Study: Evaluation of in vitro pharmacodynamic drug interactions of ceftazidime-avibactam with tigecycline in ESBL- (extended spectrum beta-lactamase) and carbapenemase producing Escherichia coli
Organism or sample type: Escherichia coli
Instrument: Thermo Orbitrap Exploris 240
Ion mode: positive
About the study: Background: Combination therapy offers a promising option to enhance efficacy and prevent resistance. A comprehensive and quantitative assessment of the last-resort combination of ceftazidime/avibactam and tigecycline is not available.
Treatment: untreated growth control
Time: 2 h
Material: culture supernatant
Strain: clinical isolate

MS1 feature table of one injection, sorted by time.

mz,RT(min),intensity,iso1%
727.355,5.03,6.4e5,-
388.130,5.03,5.8e5,-
254.152,5.04,2.8e6,-
195.113,5.04,2.6e6,16
393.210,5.04,1.1e6,-
582.295,5.04,8.7e5,33
293.161,5.04,7.3e5,-
133.100,5.06,2.3e6,-
409.184,5.06,2.0e6,-
563.354,5.06,7.2e5,-
186.112,5.06,5.9e5,-
624.382,5.07,2.5e6,-
633.359,5.07,2.2e6,39
86.085,5.07,1.1e6,-
725.338,5.07,1.0e6,51
281.099,5.07,7.8e5,-
230.186,5.09,1.1e6,-
158.117,5.09,8.4e5,-
255.158,5.10,5.2e6,-
160.108,5.10,7.8e5,-
414.234,5.12,6.3e5,-
302.207,5.13,1.6e6,-
372.176,5.13,1.4e6,-
330.202,5.13,8.9e5,-
74.060,5.15,3.6e6,-
118.086,5.15,3.0e6,-
390.169,5.15,1.6e6,-
371.240,5.17,3.0e6,22
428.250,5.17,1.4e6,23
397.256,5.17,1.1e6,22
321.156,5.17,8.6e5,-
458.228,5.18,9.4e5,22
322.176,5.18,6.3e5,-
117.102,5.18,6.3e5,-
118.086,5.20,3.5e6,-
646.391,5.20,1.6e6,37
181.097,5.20,9.7e5,-
87.100,5.21,4.9e6,-
70.065,5.21,3.6e6,-
440.250,5.21,1.0e6,32
708.428,5.21,8.4e5,-
607.380,5.21,5.6e5,-
670.395,5.21,5.2e5,-
243.116,5.21,5.1e5,-
69.070,5.23,2.5e6,-
240.145,5.23,2.5e6,-
259.144,5.23,1.7e6,-
277.168,5.23,1.1e6,16
649.391,5.23,1.0e6,-
625.337,5.23,9.6e5,34
579.298,5.23,6.5e5,38
398.168,5.23,5.1e5,-
120.065,5.24,2.1e6,-
595.326,5.26,6.2e6,32
686.422,5.26,2.4e6,34
635.375,5.26,1.3e6,29
229.150,5.26,5.4e5,-
360.213,5.28,6.1e6,-
358.119,5.28,3.9e6,13
593.365,5.28,3.5e6,31
217.137,5.28,2.5e6,14
342.145,5.28,1.9e6,18
245.132,5.28,1.8e6,-
548.311,5.28,1.3e6,29
639.319,5.28,7.5e5,-
519.221,5.28,6.7e5,-
449.216,5.29,1.8e6,29
366.202,5.29,1.3e6,23
458.206,5.29,6.3e5,-
545.311,5.29,5.7e5,-
481.265,5.31,4.2e6,23
69.070,5.31,3.6e6,-
534.295,5.31,1.6e6,34
547.327,5.31,1.5e6,31
84.081,5.31,1.1e6,-
637.358,5.31,1.1e6,40
525.303,5.32,2.0e6,30
144.102,5.32,1.9e6,10
132.106,5.32,1.8e6,-
256.097,5.32,1.1e6,20
625.391,5.32,8.2e5,-
497.271,5.32,6.4e5,-
664.402,5.32,5.8e5,59
382.245,5.34,3.9e6,18
227.139,5.34,1.4e6,-
562.290,5.34,7.7e5,33
433.242,5.34,7.6e5,28
513.282,5.34,5.3e5,-
171.149,5.35,8.6e5,-
412.184,5.35,7.6e5,-
279.170,5.35,7.5e5,-
293.113,5.37,1.1e6,-
218.152,5.37,7.3e5,-
588.359,5.37,6.5e5,26
215.145,5.37,6.0e5,-
72.081,5.38,6.5e6,-
213.123,5.38,3.0e6,14
300.192,5.38,1.2e6,-
356.218,5.38,8.1e5,-
228.177,5.38,6.2e5,-
618.324,5.38,5.6e5,44
316.186,5.38,5.3e5,-
534.349,5.40,6.5e6,25
638.423,5.40,3.1e6,34
115.086,5.40,2.3e6,-
178.086,5.40,2.2e6,14
601.391,5.40,1.6e6,26
424.208,5.40,1.3e6,-
691.422,5.40,1.2e6,37
197.128,5.40,1.1e6,-
610.307,5.40,8.8e5,-
479.297,5.41,5.4e6,-
546.349,5.41,3.1e6,30
229.167,5.41,1.2e6,-
577.337,5.41,8.3e5,35
587.375,5.41,5.7e5,-
211.144,5.43,5.0e6,14
209.103,5.43,2.7e6,-
86.095,5.43,1.4e6,-
341.187,5.43,1.3e6,-
86.107,5.43,7.5e5,-
642.417,5.43,5.4e5,-
202.127,5.43,5.3e5,-
80.049,5.43,5.0e5,-
173.128,5.44,2.8e6,10
182.092,5.44,1.2e6,-
257.161,5.44,1.0e6,-
318.191,5.44,6.9e5,-
92.110,5.46,4.5e6,-
673.352,5.46,2.5e6,34
228.416,5.46,8.5e5,-
366.213,5.46,5.1e5,-
657.378,5.48,5.5e6,33
319.199,5.48,9.6e5,-
350.147,5.48,8.5e5,-
667.369,5.48,6.0e5,-
286.212,5.48,5.7e5,-
164.070,5.49,4.2e6,9
453.211,5.49,3.2e6,20
384.158,5.49,1.7e6,21
629.386,5.49,1.7e6,34
566.321,5.49,1.7e6,26
480.301,5.49,1.5e6,-
677.407,5.49,1.4e6,35
649.413,5.49,7.7e5,-
457.263,5.49,7.6e5,-
603.370,5.49,5.3e5,61
284.171,5.49,5.2e5,-
87.055,5.49,5.0e5,-
116.082,5.51,2.9e6,-
429.270,5.51,2.2e6,24
156.042,5.51,1.9e6,-
612.359,5.51,1.6e6,28
437.237,5.51,1.5e6,24
634.344,5.51,1.3e6,35
228.419,5.51,5.9e5,-
537.339,5.51,5.8e5,-
554.316,5.51,5.2e5,-
221.092,5.52,1.3e6,23
226.147,5.52,9.1e5,-
69.070,5.54,6.9e6,-
233.161,5.54,4.0e6,7
574.344,5.54,6.2e5,-
227.152,5.55,1.3e6,20
361.216,5.55,1.2e6,-
640.402,5.55,9.6e5,38
132.109,5.55,5.0e5,-
209.128,5.57,5.4e6,13
394.197,5.57,1.7e6,22
132.105,5.57,1.4e6,-
74.060,5.57,8.6e5,-
330.202,5.57,7.6e5,-
585.360,5.57,7.0e5,36
159.076,5.58,9.1e5,-
343.234,5.60,1.1e6,15
575.321,5.60,1.0e6,-
588.302,5.60,8.4e5,33
444.213,5.62,5.4e6,29
212.139,5.62,1.6e6,10
226.161,5.62,1.0e6,-
669.359,5.62,8.7e5,43
322.176,5.62,7.1e5,-
596.340,5.63,1.9e6,31
296.162,5.65,5.4e5,-
118.103,5.65,5.1e5,-
589.322,5.66,7.7e5,29
344.193,5.66,7.0e5,-
521.260,5.66,6.3e5,27
140.068,5.66,5.2e5,-
118.083,5.68,1.6e6,-
408.213,5.68,7.2e5,35
644.332,5.68,6.4e5,22
273.121,5.69,5.3e5,-
297.155,5.72,6.0e5,-
227.102,5.74,4.5e6,-
452.250,5.74,3.3e6,25
488.319,5.74,2.3e6,26
358.161,5.74,1.2e6,-
118.084,5.76,1.9e6,-
257.147,5.76,1.2e6,-
454.266,5.76,7.4e5,27
378.202,5.77,3.0e6,23
255.158,5.77,7.4e5,-
377.185,5.79,2.0e6,16
74.060,5.79,8.1e5,-
315.222,5.79,6.9e5,-
228.106,5.79,6.2e5,-
215.131,5.80,2.7e6,-
119.083,5.80,7.3e5,-
216.136,5.82,5.0e6,-
546.349,5.82,3.6e6,-
431.297,5.82,2.6e6,23
329.149,5.82,1.6e6,17
118.083,5.82,1.4e6,-
577.297,5.82,1.3e6,35
205.097,5.83,6.0e6,13
237.123,5.83,3.5e6,13
314.218,5.85,4.0e6,-
649.412,5.85,5.1e5,-
356.158,5.86,2.2e6,17
547.353,5.86,1.4e6,-
340.184,5.86,1.1e6,-
592.333,5.86,9.2e5,44
253.095,5.86,9.1e5,-
228.417,5.86,7.9e5,-
320.164,5.86,5.7e5,-
635.396,5.86,5.4e5,-
70.064,5.88,4.3e6,11
441.234,5.88,2.3e6,29
169.133,5.88,1.4e6,-
256.165,5.88,6.3e5,-
215.132,5.89,6.4e6,-
215.095,5.89,2.3e6,11
588.359,5.89,1.8e6,42
603.370,5.89,1.0e6,35
215.123,5.89,1.0e6,-
447.224,5.89,9.7e5,-
215.144,5.91,5.1e6,13
374.228,5.91,4.8e6,20
296.168,5.91,1.4e6,-
611.375,5.91,1.2e6,-
273.156,5.91,9.0e5,-
403.255,5.91,5.2e5,-
141.066,5.93,2.2e6,-
574.344,5.93,1.9e6,-
288.191,5.93,1.5e6,19
502.323,5.93,1.3e6,34
370.174,5.93,7.6e5,-
308.158,5.93,6.2e5,-
419.226,5.93,5.5e5,-
512.271,5.93,5.3e5,-
500.307,5.94,2.5e6,28
566.316,5.94,1.5e6,31
324.132,5.94,9.0e5,-
352.186,5.94,7.7e5,-
617.386,5.94,6.7e5,30
495.281,5.96,2.2e6,22
182.081,5.96,1.6e6,15
302.150,5.96,1.5e6,25
136.076,5.96,9.6e5,-
435.200,5.96,7.2e5,-
559.344,5.96,6.6e5,-
427.255,5.96,6.3e5,-
217.097,5.96,6.2e5,-
354.200,5.96,6.2e5,-
488.307,5.97,3.4e6,25
274.176,5.97,2.9e6,10
76.076,5.97,2.9e6,-
131.118,5.97,2.8e6,10
144.102,5.97,1.5e6,-
630.316,5.97,9.3e5,43
312.132,5.97,5.3e5,-
397.244,5.99,2.4e6,19
61.011,5.99,1.2e6,-
213.160,5.99,7.0e5,-
357.213,6.00,4.9e6,14
395.169,6.00,8.1e5,-
114.091,6.00,6.3e5,-
344.145,6.00,6.2e5,-
314.207,6.00,5.2e5,-
471.281,6.02,4.7e6,27
578.321,6.02,2.5e6,28
543.313,6.02,1.4e6,30
681.384,6.02,1.0e6,31
643.347,6.02,9.6e5,40
603.316,6.02,7.8e5,33
706.379,6.02,7.4e5,-
473.206,6.02,5.5e5,-
471.292,6.03,2.0e6,23
248.107,6.03,1.3e6,-
248.110,6.03,1.2e6,-
87.026,6.03,8.3e5,-
61.778,6.03,6.3e5,-
173.128,6.05,6.1e6,9
376.153,6.05,6.6e5,-
709.379,6.05,5.7e5,-
66.253,6.05,5.2e5,-
150.083,6.05,5.1e5,-
699.340,6.06,6.8e6,35
721.322,6.06,2.6e6,44
358.161,6.06,1.5e6,24
138.055,6.06,1.5e6,-
737.296,6.06,9.2e5,42
74.060,6.06,8.7e5,-
355.161,6.06,8.4e5,-
247.100,6.06,6.8e5,-
247.057,6.06,6.4e5,-
552.251,6.08,6.2e6,23
372.156,6.08,5.9e6,16
655.314,6.08,3.1e6,26
511.287,6.08,2.7e6,26
532.279,6.08,1.8e6,29
129.102,6.08,1.1e6,-
606.316,6.08,7.3e5,30
150.032,6.08,6.5e5,-
693.271,6.08,6.2e5,-
445.265,6.08,5.5e5,-
624.306,6.08,5.4e5,-
520.279,6.10,4.9e6,21
378.202,6.10,3.7e6,19
150.061,6.10,2.2e6,17
575.321,6.10,2.2e6,25
328.130,6.10,2.1e6,-
677.296,6.10,2.0e6,23
157.097,6.10,1.1e6,-
628.300,6.10,1.1e6,33
150.063,6.10,8.6e5,-
611.288,6.10,7.9e5,-
509.236,6.10,5.0e5,-
591.316,6.11,4.3e6,33
102.055,6.11,3.7e6,-
344.104,6.11,3.5e6,15
151.058,6.11,1.9e6,-
657.324,6.11,1.3e6,42
286.163,6.11,1.0e6,-
531.295,6.11,8.7e5,-
316.198,6.11,7.9e5,-
673.298,6.11,5.9e5,-
633.270,6.11,5.2e5,36
330.202,6.13,3.8e6,16
61.011,6.13,2.9e6,-
138.048,6.13,1.7e6,-
400.186,6.13,1.3e6,-
613.298,6.13,1.2e6,-
519.255,6.13,1.0e6,26
287.173,6.14,2.4e6,-
251.114,6.14,1.5e6,11
87.026,6.14,1.0e6,-
197.128,6.14,9.2e5,-
615.370,6.14,8.5e5,-
663.370,6.14,8.3e5,33
109.063,6.14,7.2e5,-
511.219,6.14,5.8e5,28
470.297,6.16,3.0e6,22
211.144,6.16,2.6e6,14
593.326,6.16,2.5e6,43
491.250,6.16,2.3e6,37
183.149,6.16,1.7e6,-
150.055,6.16,1.6e6,-
667.377,6.16,1.3e6,33
245.149,6.16,1.0e6,-
320.197,6.16,9.5e5,-
505.276,6.16,7.9e5,21
226.082,6.16,7.6e5,-
609.300,6.16,6.0e5,-
71.544,6.16,5.9e5,-
601.354,6.16,5.5e5,-
348.203,6.17,6.3e6,18
308.158,6.17,5.6e6,15
645.381,6.17,1.9e6,34
352.186,6.17,1.6e6,20
511.323,6.17,1.3e6,27
203.132,6.17,6.5e5,-
527.193,6.17,6.3e5,37
150.034,6.17,6.0e5,-
659.397,6.17,5.5e5,41
728.418,6.17,5.4e5,-
556.333,6.19,1.1e6,26
465.231,6.19,8.9e5,-
204.136,6.19,6.6e5,-
443.250,6.20,4.5e6,19
400.219,6.20,2.7e6,16
157.133,6.20,2.4e6,13
313.121,6.20,1.0e6,-
481.206,6.20,7.8e5,-
308.124,6.20,7.3e5,-
302.207,6.20,5.7e5,-
457.265,6.22,1.9e6,28
200.103,6.22,1.1e6,-
185.128,6.22,9.4e5,-
555.244,6.24,1.1e6,36
588.360,6.24,9.9e5,30
683.371,6.24,8.6e5,37
229.118,6.24,6.7e5,-
209.128,6.25,2.0e6,15
733.433,6.25,8.5e5,39
369.249,6.25,7.5e5,28
396.210,6.25,6.4e5,-
599.375,6.27,9.7e5,25
412.184,6.27,6.1e5,-
